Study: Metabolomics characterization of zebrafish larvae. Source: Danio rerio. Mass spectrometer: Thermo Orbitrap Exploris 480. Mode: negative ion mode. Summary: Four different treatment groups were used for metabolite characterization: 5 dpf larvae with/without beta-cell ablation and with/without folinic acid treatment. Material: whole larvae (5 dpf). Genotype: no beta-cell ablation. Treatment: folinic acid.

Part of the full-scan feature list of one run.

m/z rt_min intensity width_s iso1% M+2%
126.965 0.18 3.6e5 3 - -
93.021 0.18 8.3e4 9 - -
80.002 0.18 6.1e4 3 - -
126.965 0.26 3.1e5 9 - -
120.032 0.26 2.0e5 13 - -
93.021 0.26 7.5e4 4 - -
80.002 0.28 5.5e4 8 - -
93.021 0.35 7.0e4 9 - -
80.002 0.51 7.2e4 10 - -
126.965 0.52 3.1e5 11 - -
120.032 0.52 1.7e5 10 - -
93.021 0.52 6.9e4 6 - -
93.021 0.58 7.0e4 7 - -
126.965 0.77 3.2e5 14 - -
93.021 0.77 1.0e5 6 - -
80.002 0.77 6.2e4 16 - -
120.032 0.84 2.0e5 9 - -
126.965 0.93 3.6e5 9 - -
93.021 0.93 9.0e4 12 - -
126.965 0.99 2.6e5 4 - -
120.032 1.00 1.5e5 6 - -
121.033 1.07 2.3e5 3 - -
161.046 1.07 6.0e4 30 - -
229.051 1.08 4.3e5 2 - -
121.030 1.08 3.8e5 26 7 -
137.024 1.08 1.8e5 2 - -
227.202 1.08 1.7e5 7 14 -
151.040 1.08 1.4e5 5 - -
132.900 1.08 1.1e5 30 - -
202.965 1.08 1.0e5 40 - -
157.123 1.08 1.0e5 7 - -
425.103 1.08 1.0e5 2 - -
279.233 1.08 7.5e4 10 - -
501.134 1.08 7.2e4 2 - -
269.249 1.08 7.0e4 6 - -
117.019 1.08 6.9e4 4 - -
165.019 1.08 6.8e4 4 - -
244.985 1.08 6.5e4 41 - -
243.067 1.08 6.3e4 2 - -
265.075 1.10 3.8e5 11 - -
846.623 1.10 1.4e5 7 - -
642.092 1.10 1.2e5 72 - -
153.869 1.10 9.3e4 12 - -
119.017 1.10 9.0e4 10 - -
253.217 1.10 9.0e4 7 - -
101.061 1.10 8.3e4 7 - -
199.170 1.10 7.7e4 6 - -
156.001 1.10 7.1e4 9 - -
284.953 1.10 5.5e4 7 - -
75.009 1.10 5.5e4 41 - -
340.796 1.11 5.2e5 37 - -
339.796 1.11 2.7e5 33 - -
342.798 1.11 2.2e5 26 - -
336.796 1.11 1.9e5 33 - -
179.038 1.11 1.8e5 8 - -
120.032 1.11 1.8e5 5 - -
159.939 1.11 1.0e5 40 - -
238.913 1.11 9.8e4 39 - -
105.019 1.11 8.8e4 9 - -
96.009 1.11 6.8e4 10 - -
171.139 1.11 5.9e4 7 - -
85.004 1.12 4.5e5 3 - -
160.935 1.12 3.6e5 40 - -
380.842 1.12 9.2e4 39 - -
337.796 1.13 3.7e5 34 - -
334.798 1.13 3.4e5 33 - -
382.843 1.13 1.4e5 39 21 41
79.030 1.13 9.3e4 3 - -
376.844 1.13 8.1e4 39 - -
86.025 1.13 6.3e4 7 - -
641.091 1.15 3.0e5 75 - -
153.992 1.15 2.0e5 85 - -
91.004 1.15 1.1e5 14 - -
140.986 1.16 4.5e5 47 - -
338.795 1.16 3.9e5 33 - -
251.059 1.16 2.8e5 46 8 -
379.843 1.16 1.0e5 34 - -
188.952 1.16 6.4e4 40 - -
169.834 1.17 2.0e5 37 - -
118.918 1.17 1.7e5 9 - -
378.843 1.17 5.8e4 32 - -
120.032 1.18 2.0e5 5 - -
88.004 1.21 2.8e5 7 - -
114.935 1.21 1.1e5 4 - -
132.868 1.21 6.1e4 40 - -
95.025 1.22 1.9e5 8 - -
381.843 1.22 8.7e4 30 - -
174.982 1.22 8.5e4 39 - -
102.010 1.22 8.0e4 4 - -
450.869 1.22 5.5e4 21 - -
85.004 1.23 5.0e5 7 - -
191.108 1.23 1.9e5 41 - -
167.837 1.23 1.7e5 37 - -
96.970 1.24 1.9e5 3 - -
102.010 1.27 1.0e5 3 - -
100.934 1.28 2.6e5 18 - -
202.066 1.28 6.0e4 31 - -
104.025 1.32 2.8e5 8 - -
88.004 1.33 3.6e5 3 - -
95.025 1.34 2.5e5 8 - -
89.024 1.34 7.7e4 34 - -
104.025 1.35 3.1e5 10 - -
171.832 1.35 1.0e5 37 - -
110.000 1.35 7.3e4 37 - -
149.995 1.35 5.8e4 39 - -
162.982 1.35 5.5e4 43 - -
112.986 1.36 4.5e5 17 - -
96.970 1.36 2.0e5 9 - -
101.024 1.36 7.7e4 42 - -
103.015 1.38 6.3e4 4 - -
186.031 1.39 2.1e5 41 - -
88.004 1.44 4.2e5 10 - -
182.989 1.46 2.7e5 46 - -
96.970 1.46 2.1e5 13 - -
118.927 1.48 7.1e4 14 - -
77.015 1.48 6.6e4 34 - -
175.001 1.48 6.2e4 39 - -
103.015 1.51 8.0e4 11 - -
100.934 1.52 2.5e5 16 - -
236.953 1.52 1.8e5 40 - -
171.027 1.52 1.1e5 44 - -
241.031 1.54 8.1e4 40 - -
79.030 1.55 4.1e5 4 - -
104.025 1.55 3.2e5 4 - -
95.025 1.55 2.8e5 15 - -
117.929 1.55 2.7e5 12 - -
130.957 1.55 9.8e4 39 - -
208.935 1.57 9.9e4 32 - -
102.010 1.59 1.6e5 22 - -
667.087 1.60 5.5e4 34 - -
187.024 1.67 1.1e5 44 - -
160.999 1.67 6.7e4 42 - -
96.970 1.68 1.9e5 15 - -
173.004 1.68 1.6e5 39 - -
141.017 1.68 7.6e4 27 - -
103.015 1.70 8.4e4 4 - -
145.973 1.72 7.3e4 6 - -
248.060 1.73 6.2e4 35 - -
829.608 1.77 2.9e5 41 47 -
298.943 1.77 2.6e5 5 - -
832.608 1.77 1.8e5 47 - -
109.986 1.77 1.5e5 46 - -
332.174 1.77 1.1e5 4 - -
453.066 1.77 1.0e5 4 - -
89.024 1.77 1.0e5 4 - -
744.555 1.77 8.2e4 24 - -
94.005 1.77 8.0e4 33 - -
416.995 1.78 5.7e5 5 - -
426.055 1.78 2.5e5 5 - -
93.021 1.78 1.2e5 28 - -
79.030 1.79 4.8e5 18 - -
98.949 1.79 2.4e5 6 - -
432.969 1.79 1.0e5 4 - -
126.965 1.80 4.4e5 83 - -
463.050 1.80 3.2e5 6 - -
80.002 1.80 1.5e5 11 - -
165.023 1.80 1.5e5 53 - -
833.610 1.80 1.0e5 45 - -
180.046 1.82 3.4e5 6 - -
210.064 1.82 3.2e5 7 - -
104.025 1.83 4.2e5 57 - -
203.057 1.83 4.2e5 6 - -
79.957 1.83 8.6e4 6 - -
337.206 1.84 4.2e5 5 33 -
321.211 1.84 2.2e5 3 - -
103.015 1.84 1.3e5 9 - -
489.278 1.84 9.1e4 6 - -
115.040 1.84 8.0e4 47 - -
363.023 1.85 5.1e5 5 18 -
397.227 1.85 4.2e5 4 - -
196.049 1.85 2.4e5 5 - -
637.360 1.85 2.4e5 4 - -
279.163 1.85 2.4e5 6 - -
651.375 1.85 2.3e5 3 - -
381.232 1.85 2.1e5 6 - -
255.088 1.85 2.0e5 7 - -
249.150 1.85 1.4e5 3 - -
379.060 1.85 1.3e5 4 - -
315.137 1.85 1.2e5 3 - -
250.959 1.85 1.1e5 6 - -
214.993 1.85 9.4e4 6 - -
481.300 1.85 9.0e4 6 - -
279.127 1.86 5.3e5 6 - -
283.137 1.86 3.3e5 5 - -
323.169 1.86 3.3e5 4 - -
623.344 1.86 2.9e5 4 - -
497.168 1.86 2.9e5 6 34 -
316.040 1.86 2.8e5 6 - -
249.078 1.86 2.7e5 4 - -
179.883 1.86 1.7e5 11 - -
379.156 1.86 1.6e5 9 - -
168.989 1.86 1.6e5 4 - -
393.172 1.86 1.4e5 6 - -
209.085 1.86 1.4e5 6 - -
183.013 1.86 1.4e5 4 - -
245.049 1.86 1.4e5 5 - -
425.258 1.86 1.3e5 4 - -
483.151 1.86 1.1e5 5 - -
310.947 1.86 8.7e4 4 - -
81.297 1.86 8.0e4 4 - -
